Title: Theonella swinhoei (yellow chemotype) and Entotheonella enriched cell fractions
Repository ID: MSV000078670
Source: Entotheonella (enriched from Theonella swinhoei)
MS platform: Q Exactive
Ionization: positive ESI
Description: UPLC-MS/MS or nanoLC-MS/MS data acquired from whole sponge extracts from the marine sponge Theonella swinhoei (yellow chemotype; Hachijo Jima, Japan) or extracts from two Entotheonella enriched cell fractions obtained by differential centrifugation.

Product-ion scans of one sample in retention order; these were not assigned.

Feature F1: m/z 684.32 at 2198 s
-----
{149.0232, 7}
{157.1224, 8}
{175.1330, 14}
{195.0837, 7}
{233.1747, 5}
{320.2556, 6}
{353.2661, 100}
{354.2700, 27}
{403.2827, 12}
{457.2626, 12}
-----

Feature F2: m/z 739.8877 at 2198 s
-----
{171.1380, 74}
{175.1330, 40}
{227.2005, 100}
{233.1749, 18}
{283.2628, 35}
{299.0618, 23}
{309.2785, 47}
{354.2091, 36}
{592.4384, 24}
{737.5018, 21}
-----

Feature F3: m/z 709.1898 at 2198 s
-----
{157.1222, 48}
{159.1380, 6}
{175.1329, 100}
{176.1373, 8}
{233.1749, 39}
{353.2105, 6}
{354.2083, 40}
{505.3337, 6}
{592.4398, 33}
{679.4605, 11}
-----

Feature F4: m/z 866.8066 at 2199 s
-----
{87.0447, 2}
{89.0604, 3}
{117.0916, 2}
{302.2454, 14}
{303.2484, 5}
{304.2609, 100}
{305.2644, 20}
-----

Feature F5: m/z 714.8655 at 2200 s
-----
{157.1224, 38}
{175.1329, 100}
{233.1747, 60}
{283.2624, 24}
{313.2731, 27}
{389.2518, 26}
{505.3349, 30}
{563.3749, 29}
{621.4186, 34}
{679.4577, 27}
-----

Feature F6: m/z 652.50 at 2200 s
-----
{171.1379, 79}
{172.1415, 9}
{175.1332, 8}
{227.2004, 100}
{228.2038, 14}
{283.2630, 10}
{309.2784, 10}
{320.2555, 33}
{525.1802, 18}
{581.2430, 34}
-----

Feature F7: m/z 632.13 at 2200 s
-----
{149.0233, 14}
{175.1331, 5}
{282.2795, 6}
{283.2816, 3}
{302.2454, 16}
{303.2483, 3}
{304.2607, 32}
{313.2726, 5}
{353.2659, 100}
{354.2683, 3}
-----

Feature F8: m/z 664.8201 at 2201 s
-----
{157.1226, 10}
{175.1330, 22}
{313.2740, 14}
{352.1905, 14}
{353.2111, 12}
{354.2090, 100}
{355.2124, 22}
{359.0298, 12}
{592.4380, 35}
{593.4426, 22}
-----

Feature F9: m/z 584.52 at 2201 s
-----
{227.2006, 3}
{256.2633, 17}
{283.2624, 3}
{302.2449, 18}
{303.2482, 4}
{304.2608, 100}
{305.2644, 16}
-----

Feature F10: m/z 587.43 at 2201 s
-----
{149.0234, 3}
{256.2634, 31}
{257.2657, 8}
{259.2421, 7}
{304.2608, 100}
{305.2646, 24}
{306.2657, 3}
-----

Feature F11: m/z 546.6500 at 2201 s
-----
{157.1223, 30}
{175.1329, 100}
{184.0734, 13}
{233.1748, 41}
{266.1717, 9}
{282.2784, 14}
{309.2782, 29}
{362.1379, 9}
{447.2921, 11}
{505.3330, 11}
-----

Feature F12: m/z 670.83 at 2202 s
-----
{149.0236, 27}
{157.1226, 34}
{175.1331, 87}
{227.2004, 48}
{233.1747, 39}
{283.2628, 100}
{284.2663, 15}
{299.0608, 21}
{359.0281, 16}
{429.2342, 15}
-----

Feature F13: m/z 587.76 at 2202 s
-----
{149.0233, 6}
{256.2633, 38}
{257.2664, 8}
{259.2409, 7}
{282.2792, 2}
{304.2607, 100}
{305.2643, 35}
{306.2680, 4}
-----

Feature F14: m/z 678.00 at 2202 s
-----
{171.1380, 13}
{175.1329, 12}
{227.2005, 17}
{239.2368, 27}
{257.2475, 8}
{313.2734, 100}
{314.2766, 19}
{362.3028, 13}
{411.1419, 11}
{484.1711, 31}
-----

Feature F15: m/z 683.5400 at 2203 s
-----
{157.1225, 4}
{175.1330, 8}
{195.0842, 5}
{353.2659, 100}
{354.2694, 24}
{359.0274, 3}
{389.1596, 3}
{403.2814, 13}
{457.2632, 8}
-----

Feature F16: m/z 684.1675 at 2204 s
-----
{175.1327, 10}
{195.0840, 7}
{233.1740, 5}
{320.2560, 6}
{353.2660, 100}
{354.2691, 26}
{359.0268, 5}
{403.2812, 16}
{404.2814, 4}
{457.2629, 10}
-----

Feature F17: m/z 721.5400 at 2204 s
-----
{157.1225, 38}
{175.1329, 100}
{227.2006, 18}
{233.1747, 40}
{335.1908, 20}
{447.2905, 20}
{505.3332, 22}
{563.3773, 16}
{621.4182, 20}
{679.4564, 23}
-----

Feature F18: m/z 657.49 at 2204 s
-----
{175.1331, 66}
{195.0838, 100}
{245.2263, 44}
{263.2366, 57}
{358.1957, 77}
{389.1604, 60}
{390.1658, 47}
{430.2168, 67}
{462.1891, 54}
{582.2466, 51}
-----

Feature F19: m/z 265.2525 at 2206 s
-----
{67.0550, 54}
{69.0707, 51}
{81.0706, 89}
{83.0861, 54}
{95.0860, 100}
{97.1016, 49}
{109.1015, 64}
{121.1014, 27}
{123.1172, 30}
{135.1170, 35}
-----

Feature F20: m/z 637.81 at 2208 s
-----
{171.1380, 49}
{227.2005, 60}
{320.2557, 100}
{337.0235, 29}
{353.2660, 55}
{354.2691, 51}
{357.2039, 40}
{393.0856, 25}
{525.1801, 58}
{581.2424, 47}
-----

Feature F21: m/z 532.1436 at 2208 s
-----
{157.1221, 39}
{175.1330, 100}
{177.0884, 15}
{233.1747, 38}
{239.0946, 12}
{247.2411, 11}
{251.1622, 13}
{253.1406, 73}
{282.2787, 19}
{515.2446, 16}
-----

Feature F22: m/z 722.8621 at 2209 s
-----
{157.1225, 42}
{159.1382, 6}
{171.1378, 25}
{175.1331, 100}
{227.1997, 38}
{233.1740, 35}
{309.2768, 7}
{335.1891, 7}
{354.2051, 7}
{382.9102, 6}
-----

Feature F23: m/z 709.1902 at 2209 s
-----
{157.1224, 41}
{175.1330, 100}
{233.1752, 33}
{291.2166, 11}
{335.1908, 11}
{352.1935, 14}
{353.2091, 13}
{354.2085, 38}
{447.2931, 10}
{592.4387, 41}
-----

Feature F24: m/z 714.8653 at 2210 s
-----
{157.1223, 43}
{175.1329, 100}
{233.1746, 49}
{283.2627, 60}
{310.1586, 32}
{313.2730, 47}
{329.1769, 42}
{505.3359, 30}
{563.3755, 30}
{621.4175, 27}
-----

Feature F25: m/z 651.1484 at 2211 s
-----
{171.1380, 75}
{172.1414, 6}
{175.1329, 11}
{227.2005, 100}
{228.2037, 11}
{283.2628, 8}
{309.2787, 11}
{320.2558, 43}
{321.2612, 10}
{354.2097, 5}
-----

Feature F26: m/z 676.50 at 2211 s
-----
{175.1330, 14}
{195.0838, 9}
{233.1746, 7}
{239.2368, 26}
{257.2474, 7}
{313.2734, 100}
{358.1957, 9}
{430.2169, 16}
{431.2205, 7}
{462.1889, 13}
-----

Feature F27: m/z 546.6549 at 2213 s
-----
{157.1223, 41}
{175.1330, 100}
{176.1361, 11}
{233.1745, 36}
{233.2257, 5}
{268.2628, 6}
{282.2783, 5}
{309.2785, 29}
{447.2929, 6}
{505.3326, 13}
-----

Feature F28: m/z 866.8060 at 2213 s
-----
{81.0706, 2}
{87.0446, 3}
{89.0603, 4}
{113.0600, 3}
{117.0913, 3}
{301.2531, 2}
{302.2452, 15}
{303.2480, 6}
{304.2607, 100}
{305.2641, 22}
-----

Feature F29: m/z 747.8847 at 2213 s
-----
{157.1223, 40}
{169.0261, 18}
{175.1329, 100}
{233.1744, 38}
{299.0609, 12}
{313.2027, 12}
{313.2734, 26}
{325.7551, 14}
{447.2926, 12}
{737.5003, 12}
-----

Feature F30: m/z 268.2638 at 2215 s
-----
{57.0707, 57}
{69.0707, 100}
{71.0863, 41}
{81.0705, 53}
{83.0862, 98}
{95.0861, 60}
{97.1017, 79}
{109.1016, 34}
{121.1015, 36}
{135.1170, 38}
-----
